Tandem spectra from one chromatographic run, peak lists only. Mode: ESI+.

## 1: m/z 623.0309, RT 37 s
623.0311 : 999
475.9917 : 608
540.0015 : 544
393.9716 : 448
351.9786 : 419
413.9707 : 419
395.9691 : 362
477.9881 : 330
267.9420 : 288
333.9449 : 279

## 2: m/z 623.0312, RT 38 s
623.0279 : 999
477.9870 : 616
558.0245 : 589
540.0058 : 581
333.9586 : 479
331.9515 : 464
393.9707 : 464
415.9680 : 429
351.9607 : 391
455.9912 : 361

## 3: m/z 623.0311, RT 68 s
540.0062 : 999
623.0328 : 626
393.9739 : 457
477.9916 : 435
274.9302 : 409
455.9839 : 292
267.9352 : 234
351.9598 : 214
558.0184 : 212
204.9720 : 210

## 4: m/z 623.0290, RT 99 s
623.0289 : 999
540.0082 : 574
393.9696 : 446
558.0121 : 419
351.9602 : 326
456.9853 : 320
477.9883 : 270
415.9706 : 260
331.9564 : 254
413.9749 : 248

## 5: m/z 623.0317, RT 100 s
623.0333 : 999
540.0056 : 701
477.9828 : 662
475.9907 : 525
558.0128 : 467
455.9830 : 423
457.9794 : 419
393.9701 : 407
415.9668 : 386
291.9368 : 375

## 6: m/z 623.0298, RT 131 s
623.0273 : 999
475.9943 : 876
540.0073 : 787
393.9685 : 651
558.0237 : 624
455.9881 : 493
477.9847 : 419
331.9493 : 406
413.9761 : 329
333.9474 : 305

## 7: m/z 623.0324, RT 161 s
623.0325 : 999
477.9865 : 812
475.9945 : 770
393.9714 : 756
540.0029 : 655
413.9713 : 627
455.9871 : 440
558.0151 : 412
415.9742 : 332
435.9756 : 323

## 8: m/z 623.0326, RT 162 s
623.0311 : 999
393.9710 : 692
558.0153 : 661
540.0043 : 582
455.9882 : 442
351.9561 : 372
413.9729 : 367
457.9810 : 297
475.9925 : 285
477.9884 : 275

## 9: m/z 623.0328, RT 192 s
623.0367 : 999
475.9942 : 894
540.0034 : 755
558.0131 : 680
413.9747 : 544
477.9923 : 517
329.9558 : 432
269.9396 : 374
457.0058 : 326
393.9686 : 323

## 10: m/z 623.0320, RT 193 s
623.0317 : 999
540.0040 : 705
455.9817 : 545
558.0131 : 502
393.9677 : 459
477.9904 : 442
351.9635 : 325
348.0640 : 291
287.9460 : 263
269.9323 : 254

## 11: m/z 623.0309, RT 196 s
623.0315 : 999
540.0043 : 455
393.9685 : 367
457.9838 : 277
475.9889 : 264
310.1449 : 246
333.9485 : 235
558.0222 : 229
351.9613 : 223
204.0862 : 219

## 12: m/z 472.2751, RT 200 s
455.2493 : 999
203.1001 : 273
456.2521 : 238
305.1507 : 126
472.2761 : 103
217.1077 : 98
261.1341 : 93
242.1575 : 78
137.0582 : 76
133.0850 : 74

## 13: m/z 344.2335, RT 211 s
344.2323 : 999
187.1431 : 408
233.1493 : 336
215.1386 : 297
224.1749 : 296
121.0640 : 192
185.1633 : 130
152.1033 : 127
213.1645 : 127
227.1753 : 114

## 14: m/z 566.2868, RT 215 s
547.3334 : 999
564.3597 : 881
548.3362 : 354
133.0847 : 231
177.1117 : 218
566.2860 : 168
221.1370 : 102
549.3356 : 74
265.1638 : 59
503.3051 : 59

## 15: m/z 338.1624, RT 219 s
338.1628 : 999
327.1725 : 200
230.1128 : 114
335.6540 : 91
133.0843 : 90
336.1578 : 63
217.1053 : 62
336.6596 : 60
305.1576 : 57
296.1509 : 48

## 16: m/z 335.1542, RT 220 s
335.1536 : 999
316.1797 : 333
327.1728 : 259
230.1116 : 222
208.1018 : 209
133.0865 : 163
305.1580 : 154
219.1201 : 145
303.1406 : 141
261.1339 : 141

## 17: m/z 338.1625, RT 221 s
338.1620 : 999
327.1759 : 151
252.1260 : 150
261.1316 : 149
208.0973 : 115
144.0682 : 114
133.0879 : 102
305.1567 : 100
327.6779 : 91
331.1752 : 79

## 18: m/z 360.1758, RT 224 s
360.1756 : 999
349.1821 : 120
208.1003 : 99
230.1130 : 96
349.6868 : 73
133.0849 : 66
357.6696 : 65
252.1279 : 59
347.1655 : 54
358.1700 : 46

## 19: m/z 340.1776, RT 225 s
340.1781 : 999
166.0896 : 157
133.0860 : 151
329.1846 : 130
337.6685 : 117
210.1156 : 101
188.1040 : 97
177.1117 : 85
197.1080 : 83
144.0775 : 82

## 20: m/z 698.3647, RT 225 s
698.3654 : 999
695.4119 : 50
696.4446 : 35
204.0855 : 28
696.3484 : 24
696.7010 : 23
133.0838 : 22
695.5388 : 22

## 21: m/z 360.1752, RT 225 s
133.0855 : 999
177.1125 : 550
219.1217 : 464
155.0699 : 347
175.0954 : 347
263.1479 : 335
217.1068 : 326
197.1092 : 301
360.1750 : 282
305.1586 : 273

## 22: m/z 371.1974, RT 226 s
133.0853 : 999
305.1576 : 639
347.1679 : 607
230.1127 : 552
219.1206 : 543
360.2051 : 537
252.1275 : 510
241.1362 : 480
208.0991 : 460
111.0425 : 459

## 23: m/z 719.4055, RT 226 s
719.4056 : 999
133.0854 : 251
177.1137 : 114
261.1326 : 104
717.3635 : 99
155.0712 : 89
393.2122 : 89
217.1059 : 79
111.0428 : 77
287.1486 : 73

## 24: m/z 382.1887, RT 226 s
382.1888 : 999
371.1973 : 113
133.0856 : 91
371.6984 : 86
230.1127 : 78
379.6809 : 63
380.1822 : 49
252.1272 : 41
347.1650 : 40
177.1116 : 37

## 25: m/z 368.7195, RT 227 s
133.0853 : 999
177.1120 : 819
360.2071 : 806
241.1357 : 739
263.1486 : 735
219.1212 : 600
197.1076 : 455
349.1834 : 442
99.0443 : 417
175.0956 : 406

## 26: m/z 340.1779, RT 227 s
177.1113 : 999
133.0856 : 958
155.0983 : 404
221.1375 : 357
199.1253 : 310
146.0927 : 239
102.0661 : 186
124.0814 : 146
178.1138 : 96
265.1632 : 90

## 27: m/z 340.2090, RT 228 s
133.0857 : 999
177.1119 : 813
155.0984 : 529
221.1376 : 277
199.1244 : 202
146.0927 : 188
102.0670 : 187
124.0787 : 149
168.1057 : 104
164.1028 : 99

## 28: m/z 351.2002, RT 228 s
133.0854 : 999
177.1124 : 910
144.0762 : 608
166.0890 : 455
188.1012 : 372
155.0988 : 326
221.1372 : 296
340.2087 : 286
340.7109 : 230
199.1237 : 180

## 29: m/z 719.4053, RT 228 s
717.3623 : 999
719.4041 : 772
133.0855 : 174
177.1095 : 166
221.1376 : 157
134.0910 : 115
199.0939 : 93
99.0423 : 76
481.2554 : 76
155.0697 : 72

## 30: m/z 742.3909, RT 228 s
742.3910 : 999
740.4624 : 136
738.4366 : 111
159.0876 : 47
723.4378 : 44
138.0550 : 42
739.4462 : 38
721.4089 : 37
740.7097 : 34
221.1408 : 31

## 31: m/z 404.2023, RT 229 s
404.2011 : 999
393.2093 : 159
393.7114 : 143
133.0852 : 81
349.1817 : 60
274.1397 : 59
252.1273 : 54
401.6947 : 53
177.1126 : 47
391.1939 : 46

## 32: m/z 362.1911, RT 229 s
133.0854 : 999
177.1117 : 874
155.0989 : 649
221.1380 : 264
102.0673 : 198
199.1248 : 192
146.0946 : 190
362.1910 : 185
124.0796 : 130
178.1147 : 99

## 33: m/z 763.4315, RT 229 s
763.4326 : 999
133.0855 : 301
761.3947 : 238
155.0687 : 179
177.1127 : 109
305.1592 : 75
437.2448 : 68
111.0418 : 68
525.2885 : 60
137.0596 : 56

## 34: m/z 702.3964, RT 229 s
702.3943 : 999
699.4482 : 133
698.4398 : 81
177.1131 : 68

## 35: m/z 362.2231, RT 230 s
133.0860 : 999
177.1122 : 812
155.0990 : 390
199.1248 : 205
221.1378 : 200
102.0663 : 147
124.0809 : 144
146.0934 : 104
362.2212 : 76
265.1638 : 74

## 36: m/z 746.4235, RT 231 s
746.4231 : 999
742.4699 : 51
743.4721 : 40
743.3951 : 39
742.3819 : 34
134.0879 : 29
744.3859 : 20
725.4470 : 19
724.4580 : 18
177.1101 : 17

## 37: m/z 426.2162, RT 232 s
426.2156 : 999
415.2243 : 221
415.7253 : 162
133.0862 : 97
416.2278 : 82
274.1415 : 81
393.2101 : 60
252.1272 : 60
296.1530 : 59
423.2108 : 59

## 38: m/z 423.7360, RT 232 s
415.2246 : 999
415.7253 : 395
404.2323 : 311
133.0864 : 306
404.7353 : 269
274.1400 : 248
230.1120 : 220
177.1120 : 206
252.1262 : 204
393.2100 : 194

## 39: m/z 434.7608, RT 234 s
133.0854 : 999
426.2475 : 896
263.1491 : 614
177.1114 : 567
241.1365 : 520
285.1605 : 481
219.1223 : 393
426.7465 : 338
307.1757 : 294
155.0708 : 280

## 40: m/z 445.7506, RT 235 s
437.2374 : 999
133.0868 : 369
426.2468 : 299
437.7388 : 293
434.7606 : 242
177.1119 : 212
426.7475 : 183
438.2404 : 178
252.1268 : 177
274.1405 : 174

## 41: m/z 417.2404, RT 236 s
133.0858 : 999
177.1118 : 955
221.1384 : 732
188.1028 : 550
166.0894 : 500
155.0982 : 341
199.1253 : 330
210.1163 : 270
144.0764 : 250
265.1664 : 225

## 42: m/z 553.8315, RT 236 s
133.0854 : 999
545.8201 : 675
545.3194 : 603
177.1120 : 473
305.1555 : 421
239.1502 : 395
393.2119 : 314
195.1211 : 286
546.3235 : 279
553.8319 : 276

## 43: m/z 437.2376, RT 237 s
177.1123 : 999
133.0856 : 718
221.1396 : 606
199.1245 : 416
435.2514 : 364
188.1030 : 347
243.1523 : 306
166.0901 : 266
428.2617 : 220
155.1001 : 216

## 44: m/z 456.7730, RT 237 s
133.0855 : 999
177.1118 : 580
448.2596 : 566
285.1617 : 424
263.1493 : 339
241.1358 : 289
99.0434 : 225
456.7705 : 192
307.1753 : 187
437.2361 : 169

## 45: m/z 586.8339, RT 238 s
578.3209 : 999
578.8232 : 632
133.0856 : 606
575.8423 : 367
567.3311 : 348
177.1122 : 341
567.8318 : 270
576.3467 : 248
437.2360 : 217
287.1477 : 183

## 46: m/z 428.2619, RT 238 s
177.1123 : 999
133.0859 : 960
199.1251 : 457
155.0994 : 433
221.1390 : 421
102.0671 : 150
243.1505 : 125
146.0930 : 109
265.1642 : 96
168.1060 : 94

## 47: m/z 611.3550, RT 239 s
611.3504 : 999
133.0859 : 566
600.8339 : 450
600.3344 : 431
177.1122 : 364
609.3436 : 272
608.3170 : 216
608.8322 : 179
601.3356 : 168
239.1487 : 157

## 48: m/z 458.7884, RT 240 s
133.0857 : 999
177.1120 : 977
221.1367 : 771
450.2730 : 357
166.0886 : 354
265.1637 : 350
199.1262 : 321
210.1161 : 264
243.1499 : 255
155.0977 : 199

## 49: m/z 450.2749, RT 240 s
177.1119 : 999
133.0856 : 909
199.1247 : 515
221.1380 : 483
155.0977 : 473
265.1650 : 191
178.1153 : 134
243.1503 : 129
309.1916 : 99
131.0702 : 99

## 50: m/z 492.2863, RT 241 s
133.0860 : 999
177.1120 : 859
483.2784 : 548
221.1373 : 386
210.1149 : 337
232.1307 : 275
492.2904 : 272
481.3038 : 270
483.7816 : 262
144.0770 : 257

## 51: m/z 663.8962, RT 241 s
133.0856 : 999
663.8966 : 837
177.1127 : 575
655.3806 : 519
655.8857 : 302
283.1772 : 218
437.2354 : 200
221.1380 : 186
349.1865 : 174
331.1765 : 173

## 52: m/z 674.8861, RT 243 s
674.8845 : 999
666.3756 : 735
133.0859 : 628
663.8961 : 572
666.8771 : 466
664.3979 : 412
177.1117 : 320
672.4086 : 266
672.9125 : 262
667.3764 : 192

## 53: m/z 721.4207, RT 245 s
718.9122 : 999
719.4146 : 788
133.0862 : 600
710.3999 : 383
719.9143 : 355
177.1121 : 343
718.3840 : 258
710.9012 : 248
711.4033 : 158
327.2003 : 133

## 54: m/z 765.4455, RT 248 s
762.9405 : 999
763.4418 : 697
133.0861 : 545
763.9434 : 431
177.1122 : 261
754.4253 : 184
754.9287 : 171
762.4120 : 145
755.4305 : 97
481.2628 : 94

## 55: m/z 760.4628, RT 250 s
133.0859 : 999
760.4639 : 769
177.1123 : 377
751.9472 : 257
752.4494 : 217
754.4252 : 200
525.2874 : 189
569.3187 : 153
481.2619 : 150
437.2326 : 146

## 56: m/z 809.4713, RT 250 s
806.9662 : 999
807.4686 : 639
133.0861 : 544
807.9685 : 406
177.1118 : 270
798.4534 : 172
806.4325 : 129
525.2873 : 111
798.9532 : 103
437.2366 : 94

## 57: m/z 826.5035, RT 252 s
133.0862 : 999
826.5031 : 765
177.1119 : 477
817.9899 : 172
818.4872 : 171
283.1767 : 147
525.2863 : 145
481.2635 : 140
820.4711 : 135
569.3166 : 133

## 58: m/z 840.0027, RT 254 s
133.0870 : 999
177.1121 : 557
840.0016 : 288
175.0958 : 194
437.2343 : 170
613.3497 : 154
481.2664 : 149
131.0726 : 148
283.1733 : 145
831.9948 : 123

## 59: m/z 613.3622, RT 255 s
133.0861 : 999
177.1122 : 645
221.1386 : 209
283.1760 : 157
327.2015 : 143
459.2806 : 141
265.1651 : 137
503.3098 : 132
415.2545 : 129
371.2284 : 107

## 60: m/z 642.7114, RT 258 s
133.0861 : 999
177.1123 : 609
221.1377 : 231
327.2019 : 228
415.2529 : 191
459.2806 : 187
371.2271 : 181
481.2625 : 167
283.1744 : 156
641.0358 : 152

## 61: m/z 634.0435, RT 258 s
133.0856 : 999
177.1116 : 645
221.1380 : 266
371.2257 : 266
613.3394 : 236
525.2887 : 220
437.2356 : 216
393.2094 : 203
327.2017 : 192
481.2607 : 190

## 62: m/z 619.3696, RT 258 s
133.0856 : 999
177.1120 : 725
221.1376 : 303
327.2015 : 299
459.2788 : 286
415.2542 : 262
239.1479 : 238
371.2276 : 207
283.1768 : 180
525.2900 : 166

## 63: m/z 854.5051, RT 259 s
133.0857 : 999
177.1121 : 746
371.2257 : 568
415.2532 : 565
327.2013 : 389
459.2787 : 355
503.3065 : 324
221.1383 : 258
283.1749 : 258
239.1490 : 242

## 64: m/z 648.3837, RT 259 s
133.0858 : 999
177.1115 : 720
415.2522 : 304
327.2000 : 274
371.2258 : 260
221.1377 : 244
393.2064 : 236
459.2792 : 210
525.2889 : 204
503.3055 : 200

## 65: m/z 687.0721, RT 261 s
133.0859 : 999
177.1116 : 790
327.2002 : 350
221.1376 : 302
371.2256 : 293
415.2538 : 272
503.3055 : 249
283.1741 : 243
459.2808 : 213
547.3314 : 212

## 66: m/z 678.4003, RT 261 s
133.0856 : 999
177.1113 : 849
503.3058 : 288
415.2526 : 282
371.2278 : 271
613.3393 : 234
437.2385 : 222
283.1748 : 219
327.2030 : 205
349.1834 : 185

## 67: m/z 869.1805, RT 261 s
133.0854 : 999
177.1111 : 598
283.1743 : 405
371.2281 : 350
327.2002 : 345
415.2520 : 313
459.2802 : 282
134.0899 : 278
503.3056 : 237
178.1138 : 204

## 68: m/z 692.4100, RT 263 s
133.0854 : 999
177.1116 : 754
569.3138 : 391
221.1397 : 336
503.3034 : 267
393.2063 : 220
283.1769 : 213
459.2778 : 212
415.2532 : 212
437.2344 : 210

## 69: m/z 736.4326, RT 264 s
204.0864 : 999
133.0853 : 947
177.1118 : 574
656.4368 : 501
168.0644 : 412
481.2591 : 349
371.2283 : 305
186.0769 : 273
459.2807 : 243
138.0542 : 233

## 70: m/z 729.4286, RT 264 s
133.0860 : 999
177.1122 : 552
221.1370 : 334
371.2269 : 220
459.2799 : 208
415.2530 : 200
437.2388 : 185
283.1754 : 183
503.3070 : 158
304.1565 : 157

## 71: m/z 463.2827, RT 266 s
463.2831 : 999
163.0763 : 104
199.1653 : 70
181.1565 : 63
427.1738 : 61
283.1865 : 55
144.1030 : 48
446.1766 : 44

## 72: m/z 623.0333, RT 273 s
540.0037 : 999
623.0330 : 566
393.9677 : 279
477.9872 : 257
329.9593 : 249
415.9723 : 225
133.0851 : 217
558.0094 : 217
269.9331 : 213
289.9462 : 209

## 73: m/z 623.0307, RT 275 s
540.0051 : 999
623.0335 : 928
393.9708 : 540
415.9735 : 336
333.9522 : 334
477.9853 : 331
455.9838 : 311
351.9648 : 290
475.9902 : 290
395.9738 : 275

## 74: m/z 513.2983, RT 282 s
513.3002 : 999
130.0853 : 62
144.1012 : 62
299.2291 : 60
105.0687 : 56
274.1093 : 53
413.2673 : 53
119.0845 : 46
131.0848 : 46
134.1049 : 45

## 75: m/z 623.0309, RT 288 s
204.0864 : 999
623.0311 : 846
540.0056 : 560
331.9537 : 524
477.9912 : 439
126.0563 : 354
455.9923 : 310
393.9719 : 296
133.0851 : 264
138.0534 : 259

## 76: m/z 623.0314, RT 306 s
623.0322 : 999
540.0050 : 658
393.9702 : 469
477.9855 : 420
455.9882 : 364
475.9953 : 344
558.0189 : 216
269.9365 : 205
290.9233 : 187
292.9214 : 175

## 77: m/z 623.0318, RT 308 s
623.0276 : 999
558.0209 : 984
540.0049 : 806
393.9674 : 704
331.9539 : 690
475.9969 : 584
457.9882 : 458
353.9590 : 454
415.9850 : 430
477.9938 : 415

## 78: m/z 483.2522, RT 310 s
162.1119 : 999
483.2493 : 253
424.1778 : 100
163.1143 : 74
383.3283 : 44
431.3144 : 40
425.1852 : 36
401.3342 : 36
414.3064 : 36
432.3094 : 32

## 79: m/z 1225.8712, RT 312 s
373.2752 : 999
355.2639 : 701
817.5844 : 641
818.5865 : 333
374.2771 : 251
356.2672 : 162
819.5877 : 70
391.2841 : 60
375.2791 : 42
357.2709 : 22

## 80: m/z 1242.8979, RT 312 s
373.2742 : 999
426.3218 : 624
834.6091 : 621
355.2636 : 375
835.6116 : 269
374.2766 : 232
817.5790 : 232
427.3245 : 195
391.2842 : 142
818.5864 : 141

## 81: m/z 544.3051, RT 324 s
162.1125 : 999
544.3038 : 189
163.1159 : 92
485.2305 : 67
341.1866 : 63
487.2359 : 29
144.0991 : 27
486.2352 : 23

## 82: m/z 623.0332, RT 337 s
623.0314 : 999
477.9859 : 547
540.0067 : 515
290.9263 : 426
558.0184 : 350
621.4269 : 343
475.9956 : 337
455.9857 : 296
413.9742 : 274
352.9480 : 248

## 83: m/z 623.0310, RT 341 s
623.0288 : 999
540.0048 : 803
393.9719 : 562
475.9952 : 503
558.0176 : 366
455.9942 : 354
331.9485 : 333
477.9840 : 327
267.9406 : 303
352.9377 : 285

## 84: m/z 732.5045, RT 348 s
318.3001 : 999
319.3024 : 253
300.2872 : 189
732.5012 : 125
282.2762 : 119
299.1393 : 54

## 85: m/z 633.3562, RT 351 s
633.3564 : 999
274.1123 : 96
318.2985 : 84
133.1007 : 79
244.1515 : 74
144.1041 : 47
130.0816 : 45

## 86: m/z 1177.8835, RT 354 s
357.2798 : 999
785.5932 : 323
358.2823 : 219
786.5963 : 152
375.2894 : 72
787.5981 : 60
339.2684 : 37
359.2861 : 35
376.2939 : 21

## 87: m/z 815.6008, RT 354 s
369.2784 : 999
387.2895 : 934
370.2814 : 351
388.2922 : 305
405.2990 : 288
357.2781 : 156
423.3095 : 143
337.2525 : 101
406.3026 : 73
815.6023 : 57

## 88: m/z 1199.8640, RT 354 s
415.2820 : 999
807.5740 : 339
416.2845 : 282
433.2918 : 226
808.5764 : 192
357.2787 : 85
434.2929 : 54
809.5801 : 51
417.2877 : 45
358.2844 : 40

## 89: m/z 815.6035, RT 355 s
369.2790 : 999
387.2901 : 626
370.2822 : 207
388.2928 : 164
405.2994 : 148
337.2516 : 86
423.3108 : 72
357.2768 : 64
406.3018 : 54
227.1420 : 43

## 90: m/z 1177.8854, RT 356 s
357.2787 : 999
785.5918 : 338
358.2824 : 232
786.5954 : 144
375.2892 : 108
359.2833 : 64
376.2964 : 62
339.2691 : 45
787.6000 : 43
215.1805 : 41

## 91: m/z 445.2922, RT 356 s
445.2933 : 999
132.0118 : 204
388.2292 : 168
112.0218 : 122
131.0168 : 116
116.0707 : 90
403.2525 : 88
117.0684 : 80
402.2486 : 79
371.2862 : 75

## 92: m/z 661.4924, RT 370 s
362.2113 : 999
364.2091 : 476
363.2153 : 229
661.4937 : 222
344.2010 : 159
314.1917 : 120
345.1993 : 81
315.1868 : 71
327.1743 : 68
365.2110 : 68

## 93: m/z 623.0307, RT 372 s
322.2709 : 999
323.2728 : 204
162.1139 : 176
540.0031 : 124
623.0306 : 115
155.0066 : 53
477.9900 : 45
541.0150 : 42
458.0123 : 36
351.9594 : 35

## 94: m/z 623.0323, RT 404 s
162.1127 : 999
540.0056 : 999
623.0289 : 999
477.9866 : 667
393.9691 : 458
290.9235 : 447
558.0150 : 433
411.9822 : 402
331.9510 : 395
475.9912 : 395

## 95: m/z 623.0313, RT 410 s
393.9684 : 999
623.0331 : 810
455.9873 : 790
540.0040 : 790
415.9781 : 607
289.9426 : 523
331.9525 : 523
290.9184 : 513
353.9594 : 513
477.9858 : 408

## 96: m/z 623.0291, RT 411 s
623.0366 : 999
540.0037 : 826
477.9885 : 822
475.9910 : 616
455.9772 : 611
558.0179 : 570
393.9633 : 560
291.9436 : 541
289.9397 : 518
394.4154 : 495

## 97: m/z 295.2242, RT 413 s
295.2235 : 999
265.2486 : 122
255.2304 : 73
149.1306 : 60
237.2198 : 59
135.1156 : 58
247.2410 : 55
139.1130 : 48
153.1261 : 32
257.2479 : 32

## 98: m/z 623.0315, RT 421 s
540.0065 : 999
623.0324 : 984
558.0118 : 528
455.9891 : 477
331.9541 : 433
393.9740 : 433
539.2697 : 389
521.2665 : 354
557.2795 : 342
415.9777 : 327

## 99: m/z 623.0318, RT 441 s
165.0905 : 999
623.0283 : 786
540.0034 : 756
162.1125 : 691
477.9930 : 681
331.9526 : 672
415.9795 : 423
475.9928 : 376
309.9474 : 361
455.9837 : 318

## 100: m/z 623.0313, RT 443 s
165.0915 : 999
445.3676 : 768
623.0314 : 692
540.0034 : 682
477.9864 : 559
393.9699 : 483
475.9972 : 454
331.9527 : 433
204.9721 : 422
333.9575 : 364

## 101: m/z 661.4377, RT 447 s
229.1536 : 999
661.4372 : 227
155.0125 : 191
230.1572 : 171
361.1839 : 82
389.1849 : 73
364.1725 : 73
183.1490 : 56
509.3118 : 52

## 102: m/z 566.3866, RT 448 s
165.0914 : 999
427.3573 : 501
428.3633 : 186
166.0926 : 132
429.3663 : 87
177.0885 : 84
549.3770 : 82
566.3847 : 74
167.0945 : 72
548.3723 : 71

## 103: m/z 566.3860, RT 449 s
165.0906 : 999
427.3568 : 343
205.1252 : 180
177.0917 : 121
166.0936 : 107
428.3580 : 98
192.1090 : 94
566.3891 : 89
191.1064 : 86
445.3732 : 81

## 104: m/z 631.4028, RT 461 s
631.4040 : 999
277.0897 : 400
539.3571 : 184
278.0951 : 62
540.3569 : 55
259.0825 : 50
352.2488 : 34

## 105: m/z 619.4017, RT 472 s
619.4015 : 999
477.9831 : 229
558.0098 : 203
540.0051 : 197
307.2246 : 178
455.9920 : 177
528.3445 : 154
527.3571 : 117
475.9931 : 109
331.9546 : 108

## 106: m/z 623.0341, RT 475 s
623.0258 : 999
289.9521 : 786
475.9990 : 726
477.9839 : 677
331.9562 : 644
351.9619 : 589
540.0048 : 453
558.0139 : 442
455.9875 : 437
393.9710 : 371

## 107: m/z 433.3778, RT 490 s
433.3772 : 999
347.3425 : 254
348.3431 : 131
412.1706 : 50
431.3569 : 45
349.3420 : 38
227.1910 : 36
398.2524 : 33

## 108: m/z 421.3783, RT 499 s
421.3774 : 999
335.3393 : 176
177.1042 : 91
419.3556 : 81
294.3158 : 61
336.3421 : 53

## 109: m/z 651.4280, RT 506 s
371.1879 : 999
651.4241 : 578
372.1916 : 325
353.1760 : 237
351.1606 : 164
215.0546 : 122
369.1820 : 81
370.1896 : 66
285.1098 : 62
321.2367 : 52

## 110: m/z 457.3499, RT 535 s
457.3498 : 999
455.3995 : 401
229.2153 : 275
211.2054 : 221
335.3425 : 198
247.2229 : 97
121.0632 : 77
212.2073 : 65
336.3458 : 58
115.0403 : 55

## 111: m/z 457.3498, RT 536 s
457.3488 : 999
455.3981 : 274
335.3416 : 176
229.2140 : 160
211.2042 : 120
336.3457 : 91
115.0362 : 77
247.2237 : 64
137.1297 : 52
165.0889 : 48

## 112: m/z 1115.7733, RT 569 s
569.3811 : 999
570.3848 : 356
587.3906 : 111
571.3860 : 65
572.3869 : 63
367.3336 : 61
1115.7712 : 60
569.4578 : 54
368.3391 : 36
565.4344 : 24

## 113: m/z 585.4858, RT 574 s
585.4855 : 999
549.4617 : 120
109.1017 : 118
567.4783 : 105
303.2307 : 96
189.1648 : 91
583.2465 : 90
245.2307 : 87
437.3424 : 87
145.1008 : 83

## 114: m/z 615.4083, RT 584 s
353.1768 : 999
335.1647 : 483
354.1791 : 240
337.1666 : 170
333.1666 : 105
352.1762 : 98
215.0574 : 94
211.0264 : 76
334.1738 : 70
171.0017 : 69

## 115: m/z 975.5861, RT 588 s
659.2871 : 999
660.2890 : 368
339.2858 : 214
661.2966 : 134
335.2537 : 99
634.6118 : 72
340.2879 : 61
337.2684 : 54
975.5768 : 41
252.2648 : 39

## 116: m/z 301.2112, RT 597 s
258.2505 : 999
301.2104 : 497
276.2597 : 277
257.2462 : 220
259.2552 : 152
240.2386 : 147
241.2401 : 120
165.1639 : 72
109.0985 : 60
238.2273 : 56

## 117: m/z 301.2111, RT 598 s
258.2508 : 999
301.2100 : 521
257.2480 : 320
276.2621 : 247
259.2533 : 171
240.2389 : 144
277.2631 : 65
103.0747 : 62
239.2362 : 61
145.1199 : 47

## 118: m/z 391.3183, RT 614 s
391.3177 : 999
389.3093 : 108
105.0682 : 65

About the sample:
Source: Homo sapiens
MS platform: maXis
Study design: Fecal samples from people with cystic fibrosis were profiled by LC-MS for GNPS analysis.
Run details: material: feces; clinical group: cystic fibrosis
Data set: CF Fecal study
Keywords: cystic fibrosis, fecal
